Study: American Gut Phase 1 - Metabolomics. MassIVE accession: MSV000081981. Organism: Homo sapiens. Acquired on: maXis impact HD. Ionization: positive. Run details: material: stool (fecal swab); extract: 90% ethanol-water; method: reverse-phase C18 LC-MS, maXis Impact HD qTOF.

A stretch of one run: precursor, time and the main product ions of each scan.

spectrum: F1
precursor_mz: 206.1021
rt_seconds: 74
moz: [115.0509, 116.0421, 118.0635, 130.0654, 132.0812, 134.0406, 140.0436, 144.0017, 144.0792, 146.0597, 150.1333, 159.0884, 170.9481, 188.0705, 189.0744, 206.1045]
relInt: [4, 3, 10, 3, 7, 4, 3, 4, 5, 46, 6, 14, 3, 100, 21, 4]

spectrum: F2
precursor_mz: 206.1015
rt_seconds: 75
moz: [118.0659, 119.0709, 130.0630, 132.0801, 135.1011, 143.0701, 144.0824, 146.0598, 147.0683, 159.0935, 170.0605, 188.0698, 189.0768, 191.0752]
relInt: [17, 8, 5, 8, 3, 7, 9, 33, 4, 11, 13, 100, 13, 3]

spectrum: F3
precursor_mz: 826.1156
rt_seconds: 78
moz: [188.0706, 189.0729, 205.0912, 263.9421, 267.9425, 324.1141, 336.9534, 349.9601, 413.9712, 483.0448, 485.0751, 490.5406, 558.0051, 600.9354, 621.9816, 622.0336, 623.0258, 673.6959, 692.7921, 730.2624, 747.0198, 748.9414]
relInt: [25, 7, 34, 9, 10, 7, 8, 9, 9, 10, 6, 10, 8, 7, 12, 100, 12, 7, 6, 7, 9, 8]

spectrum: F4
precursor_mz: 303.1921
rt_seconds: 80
moz: [81.0693, 102.0921, 123.1181, 154.0857, 173.0570, 185.1719, 241.1358, 266.1398]
relInt: [6, 100, 50, 7, 18, 9, 11, 10]

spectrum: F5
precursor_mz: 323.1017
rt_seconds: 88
moz: [121.0309, 132.9930, 163.0270, 166.9753, 181.0397, 184.1026, 186.0822, 187.0324, 189.0396, 201.0047, 205.0962, 207.0563, 216.9772, 237.0672, 249.0691, 251.0808, 262.1256, 269.9805, 277.0996, 278.1048, 295.1047, 297.1128]
relInt: [15, 7, 23, 7, 10, 8, 10, 12, 9, 8, 8, 25, 8, 8, 8, 14, 7, 9, 100, 7, 41, 8]

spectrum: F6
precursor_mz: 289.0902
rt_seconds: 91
moz: [83.0847, 119.0501, 153.0468, 190.9297, 195.0511, 198.8943, 220.0500, 225.0736, 231.0821, 243.9281, 244.0651, 247.0824, 249.0408, 273.0193, 289.0885]
relInt: [2, 3, 2, 2, 3, 2, 2, 2, 10, 2, 2, 2, 1, 2, 100]

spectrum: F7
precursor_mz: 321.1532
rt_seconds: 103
moz: [132.0666, 136.0791, 149.1351, 159.0187, 164.0690, 189.1003, 207.0143, 207.0526, 248.9709, 253.1061, 255.1104, 272.1461, 277.0929, 293.0923, 301.1011, 302.8653, 303.1403, 317.0549, 318.0624, 319.1329, 321.1506]
relInt: [6, 6, 7, 8, 15, 5, 9, 9, 8, 7, 6, 16, 10, 8, 7, 10, 56, 7, 12, 8, 100]

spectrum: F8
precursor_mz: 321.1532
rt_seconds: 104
moz: [144.0543, 182.0806, 194.9131, 200.9189, 204.9363, 232.0042, 251.0770, 258.9957, 260.0898, 267.8774, 275.0786, 276.9092, 284.8840, 303.1416, 304.1465, 308.0690, 311.8795, 319.1383, 319.2158, 321.1522]
relInt: [5, 9, 4, 4, 3, 4, 8, 3, 5, 3, 5, 6, 5, 67, 11, 5, 6, 13, 5, 100]

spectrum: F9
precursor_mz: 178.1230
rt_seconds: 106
moz: [91.0552, 119.0486, 138.1143, 146.0620, 149.0109, 167.0225, 178.1244]
relInt: [22, 14, 5, 9, 6, 13, 100]

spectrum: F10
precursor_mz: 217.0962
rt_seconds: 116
moz: [117.0645, 130.0819, 144.0800, 145.0854, 146.0919, 150.9379, 191.0242, 193.0000, 193.0445]
relInt: [16, 16, 100, 12, 14, 13, 19, 11, 10]

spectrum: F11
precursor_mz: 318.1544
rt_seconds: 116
moz: [87.0447, 113.0482, 146.0570, 175.1003, 181.0909, 208.1546, 216.1229, 234.9758, 247.1052, 261.1270, 263.8485, 271.1052, 279.9091, 281.1685, 283.1144, 296.0247, 299.2544, 302.1439, 303.1407, 315.0478, 316.2027, 318.1550]
relInt: [40, 20, 17, 34, 17, 28, 16, 17, 19, 23, 17, 27, 17, 22, 20, 17, 22, 19, 93, 23, 35, 100]

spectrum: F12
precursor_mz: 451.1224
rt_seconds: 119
moz: [116.0726, 135.0241, 142.9413, 148.1200, 162.0928, 195.0595, 220.0074, 269.1350, 307.0535, 312.9770, 322.9062, 331.1690, 333.2002, 346.9602, 351.2043, 359.1501, 397.1132, 404.0120, 407.1245, 407.1710, 449.1858, 451.1240]
relInt: [6, 7, 12, 5, 6, 7, 7, 7, 6, 6, 7, 9, 6, 5, 6, 8, 5, 7, 8, 9, 8, 100]

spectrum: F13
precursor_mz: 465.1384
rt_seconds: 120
moz: [126.0505, 137.0974, 145.0541, 149.0143, 238.0662, 242.1059, 246.9157, 276.1249, 283.1762, 285.1267, 288.9019, 295.1122, 325.0565, 335.1520, 344.0959, 349.9651, 365.7159, 366.9104, 395.1614, 401.2647, 459.0101, 465.1447]
relInt: [10, 8, 8, 10, 11, 8, 8, 8, 7, 9, 9, 9, 9, 12, 10, 9, 8, 12, 8, 9, 9, 100]

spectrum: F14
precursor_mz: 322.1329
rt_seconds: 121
moz: [128.0773, 130.0677, 145.0208, 161.1230, 175.0386, 199.0782, 206.1026, 262.1333, 301.0534, 303.1085, 319.1349, 320.1392, 320.2623]
relInt: [3, 3, 3, 3, 4, 3, 4, 6, 3, 3, 7, 100, 4]

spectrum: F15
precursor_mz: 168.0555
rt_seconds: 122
moz: [84.9612, 91.0236, 100.9917, 103.9539, 114.9693, 120.9827, 125.0968, 126.0564, 133.0326, 134.9565, 135.0504, 136.9781, 139.0512, 140.9529, 142.0423, 142.9996, 143.9963, 145.0820, 147.0379, 148.0576, 163.0328, 168.0550]
relInt: [5, 8, 4, 4, 6, 9, 6, 9, 8, 6, 8, 9, 58, 7, 8, 6, 8, 6, 6, 26, 7, 100]

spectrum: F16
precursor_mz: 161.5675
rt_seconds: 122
moz: [101.0523, 105.0293, 113.0357, 119.0064, 122.0405, 126.0437, 135.0483, 137.0137, 139.0519, 140.0546, 145.0176, 147.0718, 148.0574]
relInt: [7, 5, 7, 16, 8, 51, 11, 13, 100, 10, 28, 4, 66]

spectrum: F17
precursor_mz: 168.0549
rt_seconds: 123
moz: [85.9608, 100.9447, 104.0301, 115.9652, 120.9724, 126.0455, 126.0838, 132.9800, 139.0530, 142.0358, 144.0039, 144.9686, 145.0228, 146.0431, 147.0381, 148.0578, 150.0509, 159.0339, 160.0551, 162.0076, 163.0297, 168.0547]
relInt: [1, 1, 1, 1, 1, 6, 1, 1, 14, 2, 2, 2, 2, 4, 5, 13, 1, 1, 1, 2, 2, 100]

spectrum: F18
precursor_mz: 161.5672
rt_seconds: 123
moz: [113.0353, 117.0398, 117.0747, 119.0019, 121.0028, 122.0396, 125.0366, 126.0441, 127.0412, 135.0438, 137.0103, 139.0524, 140.0612, 145.0183, 148.0582, 148.9613]
relInt: [24, 28, 6, 8, 8, 9, 8, 100, 10, 6, 5, 64, 9, 32, 59, 6]

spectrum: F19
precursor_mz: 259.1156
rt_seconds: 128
moz: [81.0347, 116.0680, 130.0880, 151.0803, 163.0656, 184.9920, 198.1371, 240.2305, 253.0615, 254.1008, 259.1161]
relInt: [5, 10, 8, 8, 7, 6, 8, 5, 7, 6, 100]

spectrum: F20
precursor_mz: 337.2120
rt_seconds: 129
moz: [83.0858, 87.0440, 116.0696, 136.0746, 137.0591, 138.0533, 180.0637, 180.0995, 198.0819, 205.0980, 219.1318, 251.0749, 261.0358, 264.9865, 274.0144, 289.0606, 303.1392, 308.3593, 313.2009, 318.1411, 321.1385, 335.1681]
relInt: [5, 4, 4, 4, 5, 4, 6, 12, 5, 4, 4, 5, 4, 5, 5, 5, 28, 6, 5, 7, 7, 100]

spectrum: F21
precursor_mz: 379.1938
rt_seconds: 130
moz: [79.0549, 109.1034, 116.0689, 130.0877, 214.1175, 222.9617, 229.1055, 240.1077, 261.1159, 269.1011, 287.9169, 303.0791, 307.1040, 319.1445, 321.6564, 331.1798, 337.0050, 353.9021, 360.8186, 361.1445, 377.1376, 379.1915]
relInt: [5, 4, 5, 4, 4, 4, 4, 4, 5, 4, 4, 6, 6, 5, 5, 5, 4, 5, 6, 32, 19, 100]

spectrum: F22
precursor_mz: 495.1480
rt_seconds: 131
moz: [147.0778, 150.0513, 189.0324, 193.0659, 194.1811, 269.0731, 303.1432, 317.2888, 335.7709, 360.1829, 375.2005, 394.2142, 397.1281, 415.1847, 415.2206, 434.1811, 443.7361, 444.9689, 458.1576, 458.2406, 475.2018, 495.1476]
relInt: [2, 2, 3, 3, 2, 2, 2, 3, 4, 2, 14, 3, 2, 2, 3, 4, 4, 3, 3, 3, 2, 100]

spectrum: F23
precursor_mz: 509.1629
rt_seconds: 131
moz: [111.0400, 134.0912, 135.1162, 155.0690, 171.0239, 209.0843, 255.9304, 304.9091, 349.1851, 368.1261, 381.0582, 383.1393, 390.1060, 412.8892, 413.1817, 415.1968, 417.1964, 421.1218, 421.2144, 447.1647, 464.8900, 509.1639]
relInt: [4, 4, 6, 4, 7, 5, 6, 6, 5, 4, 4, 6, 4, 4, 4, 7, 4, 5, 5, 5, 5, 100]

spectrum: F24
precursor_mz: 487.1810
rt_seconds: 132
moz: [116.0695, 127.0872, 149.0586, 181.0397, 199.1080, 226.0867, 256.0971, 271.1485, 273.1436, 277.0957, 281.9196, 308.8754, 351.0085, 393.2136, 407.1907, 408.1896, 409.1763, 420.0000, 423.2260, 424.2304, 461.1386, 479.7987]
relInt: [9, 9, 8, 8, 10, 10, 8, 12, 10, 8, 11, 9, 8, 100, 14, 9, 16, 12, 12, 10, 9, 9]

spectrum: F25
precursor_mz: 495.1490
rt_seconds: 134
moz: [120.0452, 149.0971, 171.1417, 175.0814, 195.0589, 234.9985, 239.0870, 287.1485, 311.3752, 312.0165, 359.1119, 363.1160, 375.1968, 383.1445, 395.1877, 415.1912, 425.0254, 436.2319, 453.2212, 474.1995, 493.1775, 495.1468]
relInt: [2, 2, 2, 2, 4, 2, 5, 3, 3, 2, 2, 2, 13, 3, 2, 2, 3, 2, 3, 2, 4, 100]

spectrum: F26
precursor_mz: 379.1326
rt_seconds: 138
moz: [319.1369, 320.1436, 377.1418, 379.1336]
relInt: [24, 4, 100, 28]

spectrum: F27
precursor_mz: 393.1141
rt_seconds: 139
moz: [86.0940, 133.0872, 144.8591, 159.0340, 159.0930, 163.0312, 170.0847, 177.0471, 204.0761, 221.0671, 238.1026, 247.1103, 251.0884, 251.1723, 272.8981, 273.0026, 307.0958, 335.1057, 376.1948, 382.0601, 391.1892, 393.1117]
relInt: [7, 6, 6, 15, 6, 5, 5, 7, 6, 6, 6, 12, 10, 5, 6, 6, 8, 14, 6, 5, 9, 100]

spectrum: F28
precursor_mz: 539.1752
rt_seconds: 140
moz: [142.9379, 187.0257, 195.0588, 228.0840, 239.0874, 246.1447, 251.0906, 257.0955, 419.2270, 420.2267, 436.7683, 437.2327, 439.2361, 441.1053, 452.0818, 455.2229, 470.2214, 497.3405, 500.2151, 537.1760, 537.6744, 539.1737]
relInt: [4, 2, 4, 2, 2, 3, 3, 3, 11, 3, 3, 3, 3, 2, 2, 2, 2, 3, 3, 4, 2, 100]

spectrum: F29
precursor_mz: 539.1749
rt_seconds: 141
moz: [124.1182, 146.1000, 150.0524, 232.1605, 253.0892, 255.1223, 265.0976, 270.1423, 341.1117, 393.1912, 408.9000, 419.2257, 420.2275, 421.2280, 437.2407, 438.2498, 439.0381, 439.2503, 451.1145, 460.3008, 482.0782, 539.1747]
relInt: [1, 1, 1, 1, 2, 2, 2, 1, 2, 2, 1, 14, 5, 2, 3, 1, 1, 2, 1, 1, 1, 100]

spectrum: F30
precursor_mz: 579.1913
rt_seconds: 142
moz: [77.0267, 293.0158, 294.0174, 295.0120, 309.1690, 311.0249, 357.1698, 426.0154, 429.1645, 577.1953]
relInt: [3, 100, 14, 12, 7, 7, 3, 3, 3, 4]

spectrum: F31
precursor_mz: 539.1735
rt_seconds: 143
moz: [79.0556, 86.0980, 89.0567, 116.0278, 156.0098, 195.0699, 267.0972, 269.1764, 271.0321, 272.0294, 419.2338, 420.2225, 422.0373, 437.2370, 478.0162, 478.7671, 497.1922, 510.0246, 515.7800, 525.2570, 530.4251, 539.1755]
relInt: [4, 4, 4, 3, 70, 3, 3, 3, 100, 6, 13, 5, 4, 5, 4, 4, 4, 3, 3, 3, 3, 86]

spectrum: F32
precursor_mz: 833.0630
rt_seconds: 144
moz: [271.0329, 293.0138, 294.0163, 295.0120, 311.0247, 563.0380, 564.0407, 565.0391]
relInt: [6, 100, 14, 15, 7, 20, 3, 3]

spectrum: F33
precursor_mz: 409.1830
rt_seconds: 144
moz: [124.0390, 136.0748, 156.0108, 163.1430, 169.0771, 177.0031, 178.9207, 181.0199, 186.1046, 189.0490, 207.0517, 237.9689, 251.0788, 262.0770, 305.1713, 339.2119, 383.4635, 407.1896, 409.1844]
relInt: [1, 1, 1, 1, 1, 1, 1, 1, 1, 2, 1, 1, 1, 1, 1, 1, 1, 21, 100]

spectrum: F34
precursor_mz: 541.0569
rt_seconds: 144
moz: [156.0120, 157.0147, 271.0315, 272.0334, 273.0278]
relInt: [46, 5, 100, 17, 9]

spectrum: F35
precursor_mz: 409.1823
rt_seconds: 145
moz: [349.1835, 407.1893, 409.1859]
relInt: [13, 100, 20]

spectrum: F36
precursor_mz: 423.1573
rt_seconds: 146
moz: [189.0446, 207.0502, 233.0712, 247.0855, 251.0845, 265.0987, 277.0963, 321.1236, 363.1654, 364.1633, 365.1446, 421.1045, 421.1687, 423.1576]
relInt: [3, 4, 8, 2, 4, 3, 5, 5, 17, 3, 3, 3, 76, 100]

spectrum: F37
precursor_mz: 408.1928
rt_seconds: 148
moz: [349.1843, 350.1873, 408.1920]
relInt: [54, 8, 100]

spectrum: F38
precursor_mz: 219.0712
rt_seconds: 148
moz: [117.0410, 121.0041, 124.0282, 130.1238, 134.0304, 137.0378, 139.0509, 145.0195, 148.0613, 150.0179, 154.0257, 154.0591, 155.0456, 159.9745, 161.0108, 166.9451, 168.0568, 177.0110, 190.0684, 207.0554, 213.1110, 219.0714]
relInt: [5, 8, 6, 5, 4, 6, 20, 7, 6, 6, 7, 4, 9, 5, 5, 5, 4, 4, 29, 4, 4, 100]

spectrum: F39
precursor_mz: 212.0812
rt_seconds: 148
moz: [114.9659, 124.0751, 124.1096, 126.0443, 134.0380, 139.0535, 141.0489, 147.9504, 151.0763, 151.1142, 152.0650, 161.0654, 163.0298, 171.0653, 175.0721, 177.0810, 183.0792, 189.0428, 190.0699, 195.0572, 212.0800]
relInt: [4, 5, 4, 4, 6, 11, 3, 3, 4, 5, 6, 56, 3, 4, 6, 4, 35, 3, 4, 4, 100]

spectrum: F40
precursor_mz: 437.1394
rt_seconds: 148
moz: [189.1055, 207.0551, 213.9811, 216.9900, 218.0333, 221.0660, 223.0624, 226.1384, 236.0052, 251.0793, 266.1086, 275.0623, 278.8687, 287.1852, 342.2173, 379.0932, 379.1366, 399.1640, 412.0797, 421.2270, 435.2253, 437.1406]
relInt: [4, 5, 3, 3, 4, 6, 4, 3, 4, 7, 4, 3, 3, 3, 3, 3, 11, 3, 3, 3, 14, 100]

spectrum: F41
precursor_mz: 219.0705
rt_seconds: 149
moz: [102.0171, 126.0452, 139.0496, 146.0414, 148.0592, 159.0801, 161.0270, 167.0247, 168.0530, 172.0384, 175.9952, 181.0360, 181.0593, 190.0698, 199.0912, 207.0567, 207.8736, 208.8931, 219.0718]
relInt: [8, 28, 11, 16, 11, 6, 10, 14, 25, 6, 7, 9, 13, 19, 7, 6, 6, 7, 100]

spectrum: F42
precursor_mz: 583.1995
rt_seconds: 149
moz: [133.0850, 156.0104, 201.0710, 239.0873, 243.1148, 283.1055, 319.1236, 323.0820, 349.0348, 375.2056, 400.9547, 419.2233, 463.1878, 463.2542, 464.2748, 481.2608, 483.2617, 532.9791, 562.2375, 568.3040, 581.1782, 583.2010]
relInt: [3, 3, 2, 3, 3, 5, 4, 3, 3, 4, 3, 3, 2, 8, 3, 5, 3, 4, 4, 2, 3, 100]

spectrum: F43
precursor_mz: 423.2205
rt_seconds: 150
moz: [305.1630, 363.1628, 403.1839, 421.1710, 423.2206]
relInt: [3, 20, 4, 100, 45]

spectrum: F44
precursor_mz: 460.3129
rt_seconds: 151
moz: [89.0630, 99.0433, 133.0845, 136.1120, 151.0104, 174.9977, 177.1121, 193.0645, 228.1071, 231.1023, 265.1631, 277.1503, 282.0652, 293.1136, 309.1974, 334.0626, 363.8759, 370.9313, 371.2425, 415.2564, 416.2618, 460.3108]
relInt: [9, 4, 13, 4, 4, 4, 11, 3, 3, 4, 7, 3, 5, 4, 4, 4, 4, 4, 10, 75, 7, 100]

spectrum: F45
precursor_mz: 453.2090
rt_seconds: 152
moz: [393.2057, 451.2147, 453.2094]
relInt: [3, 52, 100]

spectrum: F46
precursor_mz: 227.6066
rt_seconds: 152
moz: [100.9876, 126.0452, 137.0125, 139.0533, 143.0025, 145.0166, 148.0586, 152.0574, 160.0563, 161.0646, 163.0298, 164.0351, 174.0739, 181.0380, 183.0799, 184.0806, 189.0440, 205.0917, 206.0937, 207.0544, 208.0586, 225.0668]
relInt: [4, 4, 5, 13, 4, 12, 9, 5, 3, 58, 32, 3, 7, 16, 61, 4, 18, 100, 5, 39, 6, 9]

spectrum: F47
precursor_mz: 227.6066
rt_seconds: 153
moz: [89.0596, 106.9761, 126.0436, 139.0525, 145.0177, 148.0553, 160.0580, 161.0650, 163.0286, 171.0354, 174.0722, 181.0377, 183.0785, 185.0743, 186.0440, 189.0418, 196.0883, 205.0935, 206.0929, 207.0547, 217.0973, 225.0651]
relInt: [9, 8, 13, 34, 31, 15, 7, 91, 32, 7, 13, 43, 98, 6, 6, 23, 6, 100, 6, 69, 5, 15]

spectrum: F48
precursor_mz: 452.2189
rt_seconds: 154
moz: [393.2110, 394.2155, 452.2192]
relInt: [59, 10, 100]

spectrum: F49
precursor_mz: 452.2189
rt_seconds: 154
moz: [393.2098, 394.2143, 452.2190]
relInt: [68, 11, 100]

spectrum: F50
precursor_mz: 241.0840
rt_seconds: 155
moz: [91.0259, 132.0269, 139.0525, 145.0206, 146.0412, 147.0415, 148.0583, 159.0508, 161.0679, 168.0546, 177.0610, 181.0230, 181.0599, 182.0580, 183.0769, 189.0454, 190.0692, 203.0760, 212.0786, 213.0826, 218.0827, 241.0833]
relInt: [7, 6, 8, 8, 15, 11, 6, 8, 16, 27, 10, 7, 13, 11, 10, 6, 8, 23, 8, 6, 6, 100]

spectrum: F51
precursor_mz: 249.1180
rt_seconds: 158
moz: [126.0447, 137.0109, 139.0513, 145.0166, 161.0645, 163.0288, 174.0734, 181.0396, 183.0785, 189.0449, 196.0870, 205.0898, 206.0925, 207.0540, 218.0978, 219.0859, 227.1063, 228.0996, 233.0684, 234.0732, 240.1071, 249.1181]
relInt: [1, 1, 1, 2, 6, 4, 1, 3, 4, 2, 2, 4, 1, 7, 2, 1, 12, 1, 5, 1, 1, 100]

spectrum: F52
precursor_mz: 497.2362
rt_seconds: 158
moz: [202.1083, 225.0937, 249.0675, 252.0761, 253.0800, 277.0916, 278.0980, 293.9643, 297.0204, 368.1909, 407.2017, 421.2040, 437.2344, 449.0838, 456.0578, 462.1716, 481.1080, 482.1999, 494.2378, 495.2409, 495.2972, 497.2353]
relInt: [1, 1, 1, 1, 1, 1, 1, 1, 1, 1, 1, 1, 1, 1, 1, 1, 1, 1, 1, 15, 3, 100]

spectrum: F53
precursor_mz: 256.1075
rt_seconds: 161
moz: [120.0939, 126.0294, 138.0400, 146.0398, 147.0362, 153.0611, 159.0497, 161.0657, 163.0334, 167.0143, 168.0547, 181.0575, 183.0781, 189.0412, 191.9669, 196.0865, 203.0686, 205.0900, 207.0559, 227.1064, 251.0841, 256.1085]
relInt: [3, 2, 3, 7, 4, 3, 4, 12, 3, 2, 7, 4, 6, 3, 3, 16, 3, 19, 6, 4, 6, 100]

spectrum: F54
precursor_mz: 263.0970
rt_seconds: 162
moz: [86.0634, 139.0509, 145.0493, 146.0416, 154.0571, 155.0492, 161.0642, 168.0533, 177.0628, 181.0646, 182.0715, 183.0815, 184.0820, 190.0685, 203.0731, 212.0768, 221.0690, 224.9320, 225.0921, 241.0928, 251.0800, 263.0975]
relInt: [6, 7, 5, 13, 9, 13, 11, 35, 14, 5, 6, 6, 8, 14, 19, 11, 10, 7, 10, 7, 15, 100]

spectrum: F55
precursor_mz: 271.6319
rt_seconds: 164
moz: [139.0538, 145.0177, 152.0537, 161.0648, 163.0276, 174.0737, 181.0383, 183.0794, 189.0444, 193.0594, 196.0887, 205.0940, 207.0550, 218.0990, 225.0638, 227.1049, 233.0692, 234.0720, 249.1174, 251.0801, 252.0831, 259.0892]
relInt: [7, 12, 4, 32, 25, 13, 14, 18, 19, 5, 14, 17, 56, 8, 9, 17, 37, 6, 100, 40, 9, 4]

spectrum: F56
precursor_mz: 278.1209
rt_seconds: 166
moz: [145.0197, 147.0383, 155.0537, 159.0486, 161.0676, 163.0252, 168.0548, 174.0729, 181.0430, 181.0611, 183.0589, 183.0809, 189.0411, 196.0875, 205.0922, 207.0536, 225.0652, 225.0874, 227.1061, 249.1203, 251.0817, 278.1219]
relInt: [8, 4, 6, 6, 18, 4, 8, 7, 4, 7, 4, 14, 8, 4, 10, 7, 3, 6, 25, 8, 8, 100]

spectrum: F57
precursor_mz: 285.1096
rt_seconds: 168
moz: [123.1198, 124.1209, 129.0292, 146.0416, 148.0598, 155.0461, 159.0484, 161.0629, 163.0271, 168.0566, 168.8745, 177.0560, 178.9981, 181.0668, 196.0843, 202.1078, 203.0758, 207.0541, 225.0919, 247.1032, 251.0765, 262.1105]
relInt: [32, 25, 27, 87, 31, 24, 45, 76, 34, 39, 26, 51, 33, 53, 27, 25, 41, 76, 100, 65, 28, 43]

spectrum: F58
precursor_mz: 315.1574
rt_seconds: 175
moz: [89.0591, 139.0544, 145.0202, 163.0308, 166.0910, 174.0763, 181.0390, 183.0801, 189.0491, 207.0539, 218.0972, 227.1063, 233.0715, 240.1127, 249.1158, 251.0801, 271.1294, 277.0997, 293.1431, 295.1077, 303.1187, 315.1569]
relInt: [4, 2, 2, 3, 2, 2, 3, 3, 2, 6, 4, 2, 6, 2, 2, 9, 5, 7, 11, 2, 2, 100]

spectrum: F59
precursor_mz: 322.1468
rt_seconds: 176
moz: [124.0732, 146.0468, 147.0364, 155.0497, 159.0503, 161.0618, 164.0723, 168.0550, 177.0644, 181.0634, 182.0644, 189.0478, 203.0763, 231.0033, 235.1276, 247.1008, 271.1318, 277.0956, 291.1271, 293.1453, 295.1063, 322.1475]
relInt: [3, 4, 4, 4, 9, 4, 5, 16, 6, 11, 5, 4, 9, 4, 3, 6, 7, 4, 4, 3, 3, 100]

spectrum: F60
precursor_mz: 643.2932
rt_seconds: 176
moz: [305.0764, 525.2861, 526.2968, 583.2997, 584.2834, 641.2199, 641.2990, 643.2955]
relInt: [4, 8, 5, 14, 6, 4, 96, 100]
